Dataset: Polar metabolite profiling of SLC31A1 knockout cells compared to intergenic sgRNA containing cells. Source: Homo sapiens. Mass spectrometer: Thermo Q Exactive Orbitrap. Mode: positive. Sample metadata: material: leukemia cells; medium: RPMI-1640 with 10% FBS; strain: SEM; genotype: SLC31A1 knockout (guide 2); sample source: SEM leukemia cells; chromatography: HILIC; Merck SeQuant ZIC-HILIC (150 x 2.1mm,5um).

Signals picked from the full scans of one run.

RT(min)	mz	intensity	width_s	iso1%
8.90	110.071	3.7e6	7	-
8.90	280.092	3.0e6	10	8
8.90	124.999	1.5e6	7	-
8.92	258.110	2.9e8	12	9
8.92	132.076	9.0e7	10	0
8.92	441.162	2.5e7	12	22
8.92	118.086	7.1e6	29	-
8.92	133.080	4.0e6	10	12
8.92	184.073	2.4e6	13	6
8.92	251.124	2.1e6	10	11
8.92	83.060	2.1e6	37	7
8.92	94.062	1.6e6	5	-
8.92	104.107	1.3e6	12	-
8.92	259.107	1.2e6	9	-
8.94	233.077	2.2e6	13	-
8.96	132.066	1.4e8	12	6
8.96	86.060	5.7e6	7	4
8.96	666.131	2.0e6	12	28
8.98	114.055	1.4e6	12	-
9.00	90.055	1.4e7	10	4
9.00	129.066	5.8e6	8	7
9.00	120.065	3.1e6	16	-
9.04	94.062	8.9e6	10	-
9.06	333.086	4.3e7	18	11
9.06	171.113	5.6e6	59	-
9.06	189.037	1.6e6	12	6
9.06	247.092	1.2e6	13	13
9.07	170.058	7.7e6	3	-
9.07	336.089	5.7e6	24	9
9.07	204.044	1.5e6	30	9
9.13	355.068	2.9e6	30	14
9.13	234.077	2.0e6	13	7
9.15	170.058	2.0e7	8	4
9.15	248.035	2.6e6	8	-
9.15	323.094	1.3e6	12	9
9.19	131.053	6.7e6	5	-
9.19	348.070	6.4e6	10	10
9.21	171.076	7.6e6	5	-
9.23	146.092	6.3e6	10	8
9.23	101.071	4.2e6	6	7
9.27	152.047	1.4e6	639	-
9.29	664.115	6.8e6	13	28
9.29	130.088	1.1e6	8	-
9.31	101.071	7.1e6	5	4
9.31	169.058	3.5e6	10	6
9.33	130.050	3.1e8	13	0
9.33	147.076	2.8e8	13	5
9.33	84.044	2.1e7	8	5
9.33	131.053	1.9e7	12	2
9.33	171.076	1.4e7	10	8
9.33	332.561	2.3e6	13	7
9.33	148.073	2.3e6	12	-
9.34	123.055	1.9e6	14	9
9.36	130.054	1.8e6	13	-
9.36	131.047	1.2e6	13	11
9.38	147.081	1.4e6	14	-
9.40	126.022	1.2e7	12	2
9.44	104.107	1.5e7	6	-
9.46	168.029	1.7e6	14	7
9.46	361.182	1.7e6	10	16
9.48	133.061	1.3e7	9	5
9.48	155.043	2.1e6	9	5
9.48	87.055	1.5e6	10	-
9.50	104.071	1.3e7	8	-
9.50	90.055	6.8e6	10	3
9.50	249.108	2.0e6	13	9
9.54	104.107	2.5e7	14	0
9.56	118.086	8.1e6	21	-
9.56	190.071	3.5e6	8	8
9.56	263.087	2.6e6	10	10
9.56	105.110	1.4e6	14	-
9.58	86.060	2.9e6	9	5
9.58	212.053	2.7e6	9	7
9.58	87.044	2.5e6	9	5
9.60	104.071	1.2e7	8	5
9.63	233.077	1.8e6	9	-
9.67	146.165	2.5e6	54	8
9.67	76.039	1.2e6	5	-
9.67	200.055	1.2e6	12	9
9.71	399.144	1.9e7	10	15
9.71	252.108	2.2e6	7	11
9.71	234.077	2.1e6	21	-
9.71	83.060	2.0e6	47	-
9.71	265.111	1.5e6	31	-
9.73	84.044	5.8e6	6	-
9.73	106.050	2.3e6	12	-
9.73	250.093	2.0e6	12	-
9.77	186.077	8.8e6	5	-
9.77	216.063	1.9e6	9	-
9.77	86.096	1.4e6	5	-
9.77	110.057	1.2e6	9	-
9.81	156.042	1.9e6	13	-
9.81	263.049	1.7e6	22	-
9.81	136.064	1.2e6	6	-
9.83	427.105	4.7e6	10	17
9.83	339.107	2.1e6	12	-
9.83	222.029	2.0e6	16	-
9.85	184.073	1.5e9	14	6
9.85	148.060	1.6e8	13	0
9.85	262.050	5.8e7	23	4
